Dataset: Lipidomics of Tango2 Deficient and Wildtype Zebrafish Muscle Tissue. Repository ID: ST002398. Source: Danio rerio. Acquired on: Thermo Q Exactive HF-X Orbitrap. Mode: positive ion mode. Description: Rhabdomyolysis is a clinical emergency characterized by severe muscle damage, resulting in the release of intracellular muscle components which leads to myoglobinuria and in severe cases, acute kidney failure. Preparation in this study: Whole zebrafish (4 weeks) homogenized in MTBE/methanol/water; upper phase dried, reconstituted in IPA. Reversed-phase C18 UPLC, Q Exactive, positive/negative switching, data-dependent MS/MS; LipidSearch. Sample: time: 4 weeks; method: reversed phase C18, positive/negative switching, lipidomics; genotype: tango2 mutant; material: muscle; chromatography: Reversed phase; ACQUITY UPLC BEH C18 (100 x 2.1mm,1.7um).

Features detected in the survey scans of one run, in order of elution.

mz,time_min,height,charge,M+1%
821.663,13.77,2.3e7,1,61
1068.351,13.77,2.3e7,-,-
495.441,13.77,2.3e7,1,36
660.666,13.77,2.1e7,1,49
1000.800,13.77,1.8e7,1,51
980.770,13.77,1.7e7,1,70
773.666,13.77,9.7e6,1,47
962.779,13.77,9.0e6,1,56
795.648,13.77,8.0e6,-,-
837.639,13.77,6.9e6,1,63
796.651,13.77,6.6e6,-,-
935.709,13.77,6.1e6,-,-
1447.962,13.77,4.6e6,1,97
635.503,13.77,4.5e6,-,-
264.269,13.77,3.7e6,-,-
878.780,13.77,3.5e6,-,-
974.783,13.80,2.4e7,1,60
973.726,13.80,1.9e7,1,70
960.798,13.80,1.2e7,-,-
961.816,13.80,1.1e7,1,68
1070.816,13.80,1.1e7,1,95
914.766,13.80,7.7e6,1,78
1575.431,13.80,5.5e6,-,-
529.425,13.80,4.5e6,-,-
267.211,13.80,4.4e6,-,-
285.221,13.80,3.5e6,-,-
1871.506,13.80,3.3e6,-,-
756.554,13.80,2.3e6,-,-
847.679,13.82,3.9e7,1,61
952.746,13.82,1.3e7,-,-
863.654,13.82,1.2e7,1,60
913.727,13.82,9.0e6,-,-
989.701,13.82,7.7e6,1,70
537.488,13.82,5.1e6,-,-
686.627,13.82,4.3e6,-,-
789.620,13.82,2.9e6,-,-
543.441,13.84,2.7e7,1,41
947.710,13.84,2.7e7,1,73
857.724,13.84,1.8e7,-,-
669.488,13.84,1.8e7,1,53
963.683,13.84,1.1e7,-,-
752.678,13.84,7.1e6,-,-
1473.979,13.84,4.8e6,1,51
1758.449,13.84,4.2e6,-,-
481.425,13.84,3.5e6,-,-
682.654,13.84,3.3e6,-,-
579.534,13.84,2.5e6,-,-
1796.489,13.86,5.3e6,-,-
1276.355,13.86,4.9e6,-,-
950.782,13.89,3.4e7,1,66
778.691,13.89,1.6e7,1,41
978.851,13.89,8.8e6,1,56
1750.419,13.89,7.3e6,1,86
976.832,13.89,6.2e6,1,66
938.818,13.89,6.2e6,-,-
793.634,13.89,2.8e6,-,-
859.717,13.91,3.9e7,1,71
936.797,13.91,2.1e7,-,-
261.221,13.91,1.7e7,1,25
1771.474,13.91,1.2e7,1,108
335.258,13.91,1.1e7,-,-
317.247,13.91,1.0e7,-,-
1760.462,13.91,9.0e6,1,120
617.514,13.91,8.9e6,1,45
1734.446,13.91,8.3e6,1,123
807.651,13.91,7.7e6,1,47
781.634,13.91,7.7e6,-,-
964.835,13.91,7.4e6,-,-
1776.433,13.91,7.2e6,1,121
521.436,13.91,7.0e6,1,54
1250.140,13.91,6.2e6,-,-
1720.455,13.91,5.8e6,1,98
1708.434,13.91,5.3e6,-,-
1498.412,13.91,4.7e6,-,-
243.211,13.91,4.2e6,-,-
753.603,13.91,4.2e6,-,-
505.425,13.91,2.6e6,-,-
889.669,13.93,3.1e7,1,61
833.701,13.93,2.4e7,1,53
218.859,13.93,1.6e7,-,-
1745.464,13.93,1.1e7,1,117
613.483,13.93,7.8e6,-,-
767.620,13.93,5.7e6,-,-
949.726,13.95,3.0e7,1,61
218.856,13.95,9.8e6,-,-
241.195,13.95,3.0e6,-,-
645.488,13.97,4.9e7,1,55
695.505,13.97,1.5e7,1,48
973.726,13.97,1.5e7,1,88
977.753,13.97,9.5e6,1,69
965.701,13.97,9.1e6,1,68
999.744,13.97,7.1e6,1,96
845.680,13.97,5.7e6,-,-
886.746,13.97,4.9e6,-,-
892.794,13.97,4.1e6,-,-
1709.434,13.97,3.9e6,-,-
1650.454,13.97,3.9e6,-,-
534.461,13.97,3.0e6,-,-
1795.487,13.97,3.0e6,-,-
924.773,14.00,2.8e7,1,40
